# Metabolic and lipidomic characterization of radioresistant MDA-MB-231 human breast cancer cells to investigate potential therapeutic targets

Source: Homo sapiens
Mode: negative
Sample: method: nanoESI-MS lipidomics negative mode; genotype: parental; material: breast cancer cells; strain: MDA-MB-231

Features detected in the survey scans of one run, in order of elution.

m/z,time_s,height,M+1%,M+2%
785.2,1,5.5e3,-,-
806.4,1,2.5e3,-,-
831.2,1,2.3e3,-,-
549.9,1,3.3e3,-,-
783.6,1,2.7e3,-,-
810.6,1,2.6e3,-,-
616.8,1,2.4e3,-,-
596.4,2,4.4e3,-,-
558.7,2,5.3e3,-,-
566.7,2,4.8e3,-,-
819.4,2,2.9e3,-,-
807.8,2,4.9e3,-,-
533.0,2,2.3e3,-,-
512.1,2,2.1e3,-,-
511.6,2,2.1e3,-,-
790.3,2,4.0e3,-,-
1066.3,2,2.5e3,-,-
816.6,2,2.2e3,-,-
886.6,2,4.4e3,-,-
510.3,2,3.5e3,-,-
833.8,2,3.0e3,-,-
589.7,2,2.7e3,-,-
607.8,2,3.3e3,-,-
861.5,2,2.8e3,-,-
593.0,2,2.7e3,-,-
722.5,2,2.4e3,-,-
764.4,2,2.3e3,-,-
539.0,2,4.6e3,-,-
614.1,2,3.8e3,-,-
613.1,2,3.7e3,-,-
616.3,3,4.0e3,-,-
810.2,3,3.0e3,-,-
835.2,3,2.8e3,-,-
635.4,3,2.0e3,-,-
540.1,3,3.1e3,44,-
590.2,3,4.8e3,-,-
748.7,3,3.9e3,-,-
614.7,3,2.1e3,-,-
609.9,3,3.7e3,-,-
784.5,3,2.9e3,-,-
576.1,3,4.0e3,-,-
862.4,3,2.1e3,-,-
840.5,3,2.1e3,-,-
1052.6,3,2.1e3,-,-
612.1,3,4.2e3,-,-
511.6,3,2.8e3,-,-
776.7,3,2.5e3,-,-
789.2,3,4.7e3,-,-
886.7,3,4.6e3,-,-
592.2,3,4.5e3,-,-
1040.6,3,2.3e3,-,-
558.5,4,5.4e3,-,-
777.5,4,2.5e3,51,-
732.2,4,2.2e3,-,-
837.5,4,2.2e3,-,-
538.5,4,4.6e3,-,-
618.1,4,2.8e3,-,-
578.3,4,5.3e3,-,-
557.1,4,3.4e3,-,-
833.9,4,2.3e3,-,-
807.5,4,5.1e3,-,-
818.4,4,4.9e3,-,-
607.0,4,3.9e3,-,-
1014.3,4,2.3e3,-,-
832.2,4,2.2e3,-,-
863.6,4,4.9e3,-,-
888.6,4,3.4e3,-,-
746.5,4,2.6e3,-,-
511.1,4,4.8e3,-,-
790.4,4,4.4e3,-,-
863.3,4,3.3e3,-,-
774.3,4,2.2e3,-,-
567.8,4,3.6e3,-,-
589.7,4,3.5e3,-,-
595.7,4,3.1e3,-,-
883.7,4,2.8e3,57,-
635.2,4,2.1e3,-,-
861.6,4,4.0e3,-,-
548.0,4,2.4e3,-,-
1091.6,4,2.2e3,-,-
818.6,5,3.1e3,-,-
1041.3,5,3.1e3,-,-
836.6,5,2.8e3,-,-
557.8,5,2.5e3,-,-
636.1,5,2.1e3,-,-
791.2,5,2.1e3,-,-
607.9,5,4.0e3,-,-
592.8,5,2.5e3,-,-
523.0,5,2.1e3,-,-
534.1,5,3.6e3,-,-
616.2,5,3.5e3,-,-
582.4,5,4.6e3,-,-
783.9,5,3.4e3,-,-
638.1,5,2.2e3,-,-
640.3,5,2.2e3,-,-
509.7,5,3.5e3,-,-
719.6,5,2.8e3,-,-
579.6,5,2.1e3,-,-
611.8,5,4.4e3,-,-
809.7,5,3.2e3,-,-
569.2,5,3.0e3,-,-
818.1,5,2.7e3,-,-
746.5,5,2.6e3,-,-
1086.5,5,2.2e3,70,-
533.6,5,2.1e3,-,-
596.6,5,3.4e3,-,-
607.2,5,3.0e3,-,-
1062.6,5,3.0e3,-,-
591.6,5,2.5e3,-,-
722.6,5,2.4e3,-,-
648.5,5,2.0e3,-,-
626.0,5,2.6e3,-,-
792.5,5,2.5e3,-,-
599.3,5,2.3e3,-,-
1041.7,5,2.3e3,-,-
596.3,6,5.1e3,-,-
583.9,6,3.9e3,-,-
806.3,6,2.9e3,-,-
580.7,6,2.6e3,-,-
721.5,6,2.5e3,-,-
632.4,6,2.5e3,-,-
864.6,6,3.1e3,-,-
789.6,6,4.7e3,-,-
611.6,6,3.8e3,-,-
511.3,6,3.5e3,-,-
606.2,6,2.8e3,-,-
834.8,6,2.1e3,-,-
773.6,6,2.2e3,-,-
816.5,6,2.1e3,-,-
601.4,6,2.0e3,-,-
581.2,6,2.6e3,-,-
811.6,6,2.6e3,-,-
1068.0,6,2.4e3,-,-
845.4,6,2.1e3,-,-
550.5,6,3.2e3,-,-
1039.5,6,2.5e3,-,-
831.3,6,2.4e3,-,-
598.3,6,2.4e3,-,-
568.3,6,5.1e3,-,-
861.6,6,4.4e3,-,-
790.5,6,4.1e3,-,-
575.8,6,3.2e3,-,-
606.9,6,3.6e3,-,-
758.1,6,3.6e3,-,-
836.4,6,3.5e3,-,-
834.5,6,3.0e3,-,-
592.3,7,3.9e3,-,-
810.5,7,3.3e3,-,-
774.6,7,3.2e3,-,-
578.1,7,5.6e3,-,-
1066.8,7,3.1e3,-,-
600.0,7,3.0e3,-,-
820.4,7,2.3e3,-,-
595.1,7,5.0e3,-,-
612.5,7,4.9e3,-,-
761.1,7,4.6e3,-,-
718.6,7,4.4e3,-,-
748.5,7,4.3e3,-,-
789.7,7,3.9e3,-,-
1065.2,7,2.4e3,-,-
507.4,7,2.1e3,-,-
593.5,7,3.1e3,-,-
540.2,7,3.0e3,-,-
862.6,7,2.3e3,-,-
804.7,7,2.2e3,-,-
863.6,7,5.1e3,-,-
889.5,7,3.3e3,51,-
1040.7,7,3.1e3,-,-
792.3,7,2.4e3,-,-
811.0,7,2.1e3,-,-
764.5,7,2.1e3,-,-
886.6,7,4.9e3,-,-
582.3,7,3.9e3,-,-
722.7,7,3.3e3,55,-
819.4,7,3.1e3,-,-
732.2,7,2.3e3,-,-
818.0,7,2.1e3,-,-
608.3,7,5.5e3,-,-
583.5,7,3.2e3,-,-
552.1,7,3.1e3,-,-
834.4,7,3.0e3,-,-
624.2,7,2.9e3,-,-
618.0,7,2.7e3,-,-
634.1,7,2.4e3,-,-
512.1,7,2.3e3,-,-
883.5,7,2.0e3,-,-
764.5,7,2.0e3,-,-
538.8,7,4.5e3,-,-
613.9,7,3.1e3,-,-
1012.6,7,2.4e3,-,-
627.2,7,2.1e3,59,-
807.2,8,4.2e3,-,-
606.8,8,4.1e3,-,-
791.5,8,3.0e3,-,-
775.6,8,2.8e3,-,-
617.0,8,2.8e3,-,-
549.0,8,2.3e3,-,-
746.7,8,2.3e3,-,-
484.3,8,2.2e3,-,-
595.4,8,3.8e3,-,-
